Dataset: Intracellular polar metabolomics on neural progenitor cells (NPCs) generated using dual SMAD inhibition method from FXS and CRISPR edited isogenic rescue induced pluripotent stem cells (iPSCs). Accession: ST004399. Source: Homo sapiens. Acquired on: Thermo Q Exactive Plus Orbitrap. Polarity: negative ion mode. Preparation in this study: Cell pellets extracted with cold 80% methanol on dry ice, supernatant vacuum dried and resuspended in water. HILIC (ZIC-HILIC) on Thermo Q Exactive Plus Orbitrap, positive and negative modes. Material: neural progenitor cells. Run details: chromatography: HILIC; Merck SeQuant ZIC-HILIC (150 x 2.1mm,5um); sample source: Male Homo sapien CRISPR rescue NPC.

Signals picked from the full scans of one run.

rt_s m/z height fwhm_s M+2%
8 91.029 1.6e6 7 -
9 132.056 3.0e6 16 -
9 109.039 2.5e6 16 -
9 131.035 1.0e6 7 -
15 131.035 9.8e5 9 -
17 106.040 1.1e7 7 -
21 131.035 8.2e5 6 -
25 172.957 2.9e6 23 -
25 131.035 8.3e5 6 -
27 161.045 3.0e6 98 -
30 106.040 1.0e7 10 -
31 94.979 8.6e6 4 -
32 132.056 3.2e6 65 -
32 91.029 1.7e6 26 -
32 82.028 1.5e6 22 -
32 131.035 8.8e5 10 -
40 91.029 1.9e6 14 -
40 131.035 1.2e6 6 -
43 94.979 8.6e6 9 -
43 131.035 8.6e5 6 -
47 172.957 3.0e6 10 -
48 94.979 8.8e6 16 -
48 131.035 8.8e5 7 -
53 131.035 1.0e6 7 -
54 109.039 3.2e6 63 -
54 91.029 1.6e6 6 -
60 91.029 1.7e6 95 -
60 131.035 1.3e6 6 -
63 131.035 9.8e5 9 -
71 172.957 3.4e6 22 -
79 131.035 1.1e6 13 -
80 82.028 1.2e6 20 -
87 109.039 2.5e6 6 -
87 131.035 1.1e6 10 -
87 128.034 8.3e5 6 -
89 94.979 8.4e6 6 -
90 172.957 3.8e6 25 -
92 128.034 9.2e5 69 -
94 131.035 9.4e5 6 -
97 94.979 8.4e6 4 -
100 132.056 2.9e6 60 -
102 131.035 1.1e6 7 -
106 773.535 2.7e6 9 13
106 747.520 9.1e5 7 -
107 131.035 1.0e6 6 -
109 786.530 1.3e6 10 -
109 885.551 1.2e6 9 -
109 265.148 1.1e6 7 6
112 283.264 1.1e7 10 2
113 131.035 1.2e6 9 -
113 255.233 2.1e7 11 1
113 281.249 2.0e6 14 -
115 83.024 3.5e6 54 -
115 105.045 9.2e5 82 -
116 227.201 3.4e6 10 -
116 374.245 1.4e6 9 3
116 792.541 1.3e6 17 -
116 818.557 1.2e6 16 -
116 846.588 1.1e6 17 21
117 820.572 2.2e6 21 14
119 199.170 1.4e6 10 -
123 134.046 5.5e6 4 -
123 171.138 9.0e5 11 -
125 500.279 8.5e5 10 -
126 478.294 1.1e6 11 -
128 157.122 3.0e6 11 -
128 118.040 1.4e6 75 -
128 131.035 1.3e6 6 -
130 161.045 2.8e6 39 -
130 143.107 2.5e6 11 -
135 131.034 8.9e5 7 -
139 129.091 4.4e6 10 -
142 131.035 8.2e5 10 -
145 129.055 4.3e6 7 -
145 115.075 3.2e6 10 -
146 125.023 1.1e6 88 -
147 132.056 3.5e6 6 -
149 164.890 6.8e6 14 -
149 222.897 1.7e6 13 -
149 131.035 1.3e6 7 -
150 118.903 6.8e7 14 34
150 116.906 6.7e7 14 -
150 160.896 2.0e7 13 103
150 135.044 3.2e6 21 -
150 122.897 2.8e6 9 -
150 224.894 1.5e6 13 -
150 166.887 8.2e5 13 -
153 89.023 1.7e6 112 -
155 134.046 6.9e6 128 -
159 161.045 3.0e6 115 -
162 125.023 1.1e6 45 -
163 94.979 9.1e6 70 -
163 91.021 9.4e5 22 -
166 106.040 1.5e7 12 -
166 107.035 7.7e6 16 -
166 83.024 4.2e6 19 -
166 132.056 3.8e6 17 -
166 109.039 3.3e6 16 -
166 91.029 1.9e6 7 -
166 82.028 1.6e6 24 -
166 92.024 1.5e6 17 -
166 131.035 1.4e6 9 27
166 134.035 1.4e6 16 -
166 148.051 1.4e6 17 -
166 130.040 1.2e6 17 -
166 133.051 1.2e6 12 -
166 105.045 1.1e6 17 -
166 136.050 1.0e6 17 -
166 122.035 1.0e6 10 -
166 150.066 8.8e5 17 -
173 131.035 1.2e6 9 -
175 101.060 1.5e6 23 -
176 172.957 3.6e6 43 -
179 325.185 8.8e5 157 -
182 190.054 3.2e6 29 -
186 121.028 1.3e6 20 -
188 82.945 7.6e6 6 -
188 84.942 5.5e6 6 -
188 132.056 3.7e6 17 -
188 109.039 2.5e6 13 -
188 91.029 1.8e6 20 -
188 131.035 1.6e6 7 -
188 118.040 1.5e6 19 -
188 86.939 1.3e6 6 -
188 120.056 1.3e6 11 -
188 133.051 1.2e6 19 -
188 122.035 8.6e5 20 -
189 353.049 2.8e6 14 -
191 126.935 3.8e7 7 70
192 82.945 1.6e7 10 -
192 130.929 4.8e6 10 -
192 86.939 1.9e6 9 -
193 94.979 9.2e6 37 -
199 172.957 3.9e6 11 -
201 131.035 1.5e6 10 -
206 94.979 9.4e6 11 -
212 83.024 3.0e6 24 -
214 172.957 4.1e6 22 -
215 125.023 1.0e6 65 -
216 106.040 1.0e7 10 -
216 131.035 9.3e5 6 -
216 203.001 8.4e5 13 -
219 94.979 9.5e6 11 -
222 168.066 2.6e6 16 -
225 83.024 2.7e6 14 -
225 109.039 2.4e6 32 -
225 131.035 1.4e6 9 -
226 191.082 8.7e5 22 -
228 94.979 9.3e6 6 -
228 311.169 9.4e5 155 -
232 172.957 4.0e6 17 -
232 131.035 1.0e6 7 -
235 162.022 1.3e6 7 -
238 192.033 1.4e6 20 -
244 94.979 9.7e6 16 -
244 172.957 4.3e6 16 -
245 83.024 3.1e6 30 -
245 109.039 2.5e6 13 -
245 82.028 1.2e6 52 -
245 232.924 8.6e5 95 -
247 132.056 3.1e6 29 -
247 154.946 1.9e6 106 -
247 131.035 1.1e6 19 -
247 133.051 1.0e6 89 -
247 136.050 8.8e5 80 -
252 94.979 9.2e6 4 -
254 87.007 1.9e6 17 -
255 132.011 2.7e6 9 -
257 92.974 1.7e6 13 -
258 110.975 2.8e6 13 -
260 94.979 9.5e6 6 -
260 75.007 1.0e6 119 -
261 89.023 1.7e6 7 -
267 218.103 7.3e7 24 1
267 437.215 5.4e6 16 4
268 132.056 3.2e6 11 -
268 109.039 2.9e6 39 -
268 131.034 1.1e6 9 -
268 146.081 1.1e6 24 -
269 94.979 1.0e7 6 -
269 82.028 1.3e6 14 -
274 130.050 1.3e6 6 -
275 82.953 1.7e6 11 -
275 131.035 1.2e6 7 -
277 392.069 1.0e6 33 -
278 88.039 1.9e6 33 -
278 120.056 1.3e6 52 -
278 75.007 9.3e5 43 -
278 90.008 8.9e5 24 -
279 132.056 3.2e6 13 -
279 82.028 1.1e6 7 -
281 134.046 5.7e6 37 -
281 130.050 2.0e6 17 -
281 131.035 1.3e6 6 -
282 106.040 1.2e7 33 -
282 83.024 2.7e6 7 -
282 136.050 8.2e5 16 -
290 131.035 1.1e6 6 -
291 164.071 9.2e6 14 -
291 133.051 9.6e5 14 -
292 132.056 2.5e6 16 -
292 338.037 8.1e5 14 7
294 94.979 1.3e7 9 -
295 89.023 3.8e6 21 -
298 76.969 3.9e6 149 -
298 83.024 2.0e6 14 -
298 131.035 1.3e6 13 -
301 154.946 2.7e6 29 -
302 95.979 8.2e5 57 -
304 94.979 1.5e7 9 -
304 172.957 6.5e6 30 -
304 132.056 1.9e6 6 -
304 80.964 8.1e5 61 -
305 89.023 9.3e7 9 -
305 160.061 5.0e6 16 -
305 125.023 1.2e6 49 -
307 232.924 1.4e6 27 -
307 116.034 8.4e5 17 -
310 89.023 1.4e8 7 1
310 134.046 5.9e6 36 -
310 76.969 4.4e6 11 -
310 187.041 4.0e6 13 2
310 109.039 2.5e6 7 -
310 131.035 1.2e6 11 -
310 128.034 1.1e6 165 -
310 186.045 1.0e6 13 -
310 148.051 1.0e6 17 -
310 75.007 8.9e5 17 -
311 146.045 1.1e6 13 -
314 125.023 1.1e6 6 -
314 89.020 8.2e5 6 -
317 161.045 3.4e6 66 -
318 89.023 1.0e8 6 -
318 146.965 1.4e6 7 -
320 130.086 9.3e6 13 -
320 134.035 1.1e6 10 -
321 106.040 1.2e7 11 -
321 107.035 7.1e6 13 -
321 132.056 3.1e6 16 -
321 145.051 2.5e6 13 -
321 91.029 1.6e6 11 -
321 131.035 1.5e6 7 -
321 118.040 1.3e6 7 -
321 120.055 1.2e6 11 -
321 148.051 1.1e6 10 -
321 133.051 1.1e6 11 -
322 89.023 7.1e7 9 -
322 109.039 1.5e6 4 -
324 411.057 1.4e6 7 10
327 217.083 1.6e6 11 -
329 132.056 2.8e6 10 -
329 109.039 1.7e6 11 -
329 131.035 1.4e6 8 -
329 133.051 8.3e5 8 -
331 455.182 2.6e6 14 -
331 95.979 1.1e6 14 -
332 79.955 2.2e6 11 -
334 239.095 3.1e6 18 -
334 237.107 1.2e6 17 -
334 237.079 2.8e6 18 -
334 240.090 1.8e6 17 -
335 475.190 4.7e7 14 8
337 237.091 4.4e8 18 4
337 107.035 7.4e6 6 -
337 122.975 3.2e6 13 -
337 238.089 2.4e6 18 -
337 235.076 1.1e6 4 -
337 133.051 8.6e5 7 -
338 128.034 2.6e7 20 -
339 130.086 8.4e6 17 -
340 259.073 1.2e6 28 -
342 134.046 5.9e6 20 -
342 106.040 4.3e6 4 -
342 79.955 2.5e6 13 -
344 76.969 5.7e6 37 -
344 131.035 2.0e6 4 -
344 118.040 1.6e6 13 -
344 120.055 1.2e6 17 -
344 130.040 1.2e6 6 -
344 133.051 1.0e6 7 -
344 235.076 9.1e5 3 -
345 94.979 2.0e7 25 -
345 106.040 1.2e7 17 2
345 107.035 7.4e6 17 -
345 145.051 2.4e6 13 -
345 83.024 2.2e6 17 -
345 125.023 1.3e6 30 -
345 82.028 1.0e6 4 -
345 148.043 9.8e5 7 -
345 134.035 9.8e5 13 -
345 159.067 9.1e5 11 -
345 122.035 8.8e5 11 -
345 105.045 8.6e5 20 -
346 130.086 5.5e6 8 -
349 429.118 1.9e6 10 4
351 89.023 9.1e6 6 -
352 497.173 1.9e6 37 -
353 411.057 2.7e6 12 11
353 144.029 9.5e5 16 -
355 116.034 2.8e6 7 -
356 76.969 5.7e6 13 -
356 74.023 1.5e6 13 -
356 489.034 9.8e5 10 14
358 146.045 2.9e7 17 -
358 89.023 8.8e6 22 -
358 98.023 1.1e6 20 -
358 131.034 1.0e6 43 -
359 132.056 2.1e6 9 -
361 94.979 2.1e7 11 -
365 133.013 1.3e6 49 -
368 76.969 6.2e6 9 -
371 94.979 2.2e7 13 -
372 76.969 6.0e6 4 -
372 91.029 1.0e6 19 -
374 96.976 8.3e5 30 -
378 89.023 5.9e6 14 -
378 292.892 9.0e5 56 -
379 129.018 1.8e6 56 -
379 166.053 1.4e6 100 -
381 132.056 2.0e6 20 -
381 191.019 1.1e6 27 -
381 91.029 8.2e5 10 -
384 94.979 2.2e7 10 -
388 116.070 9.3e6 14 -
392 132.056 2.7e6 9 -
392 83.024 1.9e6 9 -
392 91.029 1.3e6 7 -
392 148.051 1.0e6 20 -
392 136.050 9.2e5 14 -
394 122.975 2.4e6 80 -
395 94.979 2.3e7 10 -
395 172.957 1.1e7 49 -
396 95.979 1.3e6 57 -
402 237.124 8.3e5 85 -
404 114.055 2.2e7 14 -
404 76.969 6.5e6 30 -
405 96.976 9.2e5 20 -
406 180.066 9.3e6 14 -
406 151.060 8.2e5 13 -
407 354.032 1.6e6 13 6
408 192.087 1.6e6 34 -
409 94.979 2.4e7 11 -
414 173.957 1.1e6 66 -
415 172.957 1.2e7 19 -
415 154.946 4.7e6 66 -
415 232.924 2.2e6 59 -
415 170.996 1.2e6 27 -
416 76.969 6.5e6 4 -
416 95.979 1.3e6 49 -
416 91.029 8.4e5 11 -
419 94.979 2.4e7 13 -
419 96.976 9.3e5 27 -
424 131.034 1.0e6 37 -
425 132.056 2.0e6 41 -
426 83.024 1.4e6 34 -
426 91.029 9.7e5 9 -
428 111.019 3.1e6 11 -
429 287.052 3.5e6 16 2
429 113.023 1.6e6 26 -
429 101.023 1.1e6 133 -
431 135.029 3.8e7 11 1
431 76.969 6.0e6 11 -
431 75.007 1.5e6 30 -
431 125.023 1.4e6 114 -
434 89.023 4.9e6 9 -
436 94.979 1.9e7 10 -
436 215.032 1.1e7 14 34
436 80.915 1.5e6 7 -
441 197.807 1.4e6 13 -
441 99.007 1.2e6 19 -
441 195.810 1.1e6 13 -
442 226.996 7.3e6 14 34
442 134.046 6.6e6 109 -
442 80.915 1.9e6 9 -
442 78.917 1.9e6 13 -
442 378.098 1.9e6 6 4
442 173.008 1.5e6 17 -
442 132.867 1.2e6 20 -
442 245.043 3.7e6 10 -
442 293.027 1.1e6 7 -
444 133.013 2.3e6 10 -
446 208.934 9.2e6 29 -
448 107.035 1.7e6 6 -
448 363.023 8.9e5 13 6
449 217.048 4.7e7 14 34
449 181.071 1.1e7 16 -
449 285.046 5.8e6 12 -
449 128.034 2.3e6 13 -
449 284.049 1.5e6 12 -
449 98.966 9.1e5 11 -
450 406.903 1.1e6 17 -
452 165.040 2.8e6 19 -
454 92.927 2.6e6 10 -
454 217.082 1.4e6 11 -
456 130.888 3.3e6 16 41
456 94.924 1.9e6 10 -
458 128.891 2.9e6 16 -
458 92.927 2.6e6 7 -
458 75.007 1.1e6 14 -
458 258.921 9.4e5 15 -
